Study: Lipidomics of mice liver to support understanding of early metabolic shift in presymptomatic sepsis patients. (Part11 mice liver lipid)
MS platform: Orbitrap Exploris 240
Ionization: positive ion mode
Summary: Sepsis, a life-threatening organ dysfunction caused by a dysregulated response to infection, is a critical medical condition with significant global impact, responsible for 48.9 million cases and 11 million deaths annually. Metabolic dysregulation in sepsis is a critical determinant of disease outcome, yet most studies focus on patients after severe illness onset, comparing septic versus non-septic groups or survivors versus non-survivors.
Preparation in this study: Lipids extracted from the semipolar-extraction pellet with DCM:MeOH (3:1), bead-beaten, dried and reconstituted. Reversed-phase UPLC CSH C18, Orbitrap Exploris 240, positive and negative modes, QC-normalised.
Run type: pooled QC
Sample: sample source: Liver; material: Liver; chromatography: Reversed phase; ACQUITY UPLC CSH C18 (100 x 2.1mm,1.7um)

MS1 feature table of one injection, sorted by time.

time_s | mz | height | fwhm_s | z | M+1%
807 | 1090.408 | 2.0e5 | 7 | - | -
807 | 760.463 | 1.9e5 | 10 | - | -
808 | 911.847 | 2.3e5 | 4 | - | -
808 | 228.105 | 2.3e5 | 12 | - | -
808 | 1343.741 | 2.0e5 | 4 | - | -
808 | 1055.784 | 2.0e5 | 3 | - | -
808 | 537.535 | 1.9e5 | 12 | - | -
808 | 1343.994 | 1.9e5 | 4 | - | -
808 | 902.006 | 1.7e5 | 4 | - | -
809 | 653.551 | 1.6e6 | 4 | 1 | 48
809 | 698.609 | 1.2e6 | 4 | 1 | 50
809 | 712.624 | 7.7e5 | 4 | 1 | 62
809 | 1078.801 | 4.3e5 | 3 | - | -
809 | 911.676 | 3.7e5 | 5 | - | -
809 | 882.656 | 3.2e5 | 3 | - | -
809 | 1090.007 | 3.1e5 | 5 | - | -
809 | 1113.426 | 2.6e5 | 4 | - | -
809 | 792.026 | 2.5e5 | 6 | - | -
809 | 792.165 | 2.5e5 | 5 | - | -
809 | 1113.223 | 2.4e5 | 3 | - | -
809 | 921.186 | 2.4e5 | 5 | - | -
809 | 984.722 | 2.1e5 | 7 | - | -
809 | 220.934 | 1.9e5 | 9 | - | -
809 | 1066.589 | 1.8e5 | 3 | - | -
809 | 1067.192 | 1.8e5 | 5 | - | -
809 | 786.307 | 9.5e5 | 3 | 1 | 66
809 | 848.271 | 4.2e5 | 10 | 1 | 77
809 | 930.861 | 4.0e5 | 2 | - | -
809 | 1101.817 | 3.0e5 | 5 | - | -
809 | 1102.018 | 2.7e5 | 4 | - | -
809 | 930.692 | 2.6e5 | 3 | 3 | 89
809 | 1124.834 | 2.5e5 | 4 | - | -
809 | 808.749 | 2.5e5 | 4 | - | -
810 | 1026.283 | 1.2e6 | 4 | 1 | 84
810 | 990.185 | 9.6e5 | 4 | 1 | 95
810 | 989.190 | 7.7e5 | 4 | - | -
810 | 1005.166 | 7.7e5 | 4 | 1 | 93
810 | 969.211 | 4.0e5 | 5 | 1 | 52
810 | 968.210 | 3.6e5 | 3 | - | -
810 | 967.212 | 3.4e5 | 4 | - | -
